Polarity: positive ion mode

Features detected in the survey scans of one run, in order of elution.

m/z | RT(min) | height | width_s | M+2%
536.531 | 14.88 | 2.5e1 | 9 | -
624.658 | 14.88 | 1.5e1 | 5 | -
485.300 | 14.89 | 3.8e1 | 15 | -
637.315 | 14.89 | 2.2e1 | 8 | -
590.567 | 14.89 | 1.6e1 | 5 | -
457.361 | 14.89 | 1.6e1 | 5 | -
600.573 | 14.89 | 1.2e1 | 3 | -
660.656 | 14.89 | 1.2e1 | 5 | -
604.603 | 14.90 | 1.8e1 | 5 | -
468.286 | 14.90 | 9.7e0 | 5 | -
505.258 | 14.91 | 4.5e1 | 7 | -
538.550 | 14.91 | 2.3e1 | 3 | -
304.982 | 14.91 | 1.7e1 | 4 | -
582.241 | 14.91 | 1.1e1 | 3 | -
621.632 | 14.91 | 1.0e1 | 4 | -
215.895 | 14.91 | 9.1e0 | 3 | -
182.970 | 14.92 | 5.7e1 | 6 | -
522.514 | 14.92 | 2.7e1 | 7 | -
534.516 | 14.92 | 2.0e1 | 3 | -
580.236 | 14.92 | 1.5e1 | 4 | -
577.580 | 14.92 | 1.0e1 | 5 | -
145.962 | 14.92 | 3.3e1 | 29 | -
596.622 | 14.92 | 1.8e1 | 9 | -
646.616 | 14.92 | 1.3e1 | 5 | -
540.219 | 14.93 | 1.7e1 | 4 | -
102.134 | 14.93 | 1.4e1 | 5 | -
244.892 | 14.94 | 1.7e1 | 6 | -
117.968 | 14.94 | 1.7e1 | 4 | -
602.570 | 14.94 | 1.6e1 | 3 | -
535.509 | 14.94 | 1.4e1 | 5 | -
578.205 | 14.94 | 1.0e1 | 5 | -
113.972 | 14.94 | 1.0e1 | 3 | -
548.523 | 14.95 | 2.3e1 | 9 | -
664.681 | 14.95 | 1.8e1 | 4 | -
247.893 | 14.95 | 1.0e1 | 5 | -
223.997 | 14.96 | 4.2e1 | 7 | -
263.242 | 14.96 | 3.5e1 | 4 | -
482.473 | 14.96 | 2.4e1 | 8 | -
154.970 | 14.96 | 1.4e1 | 8 | -
354.343 | 14.97 | 5.5e1 | 4 | -
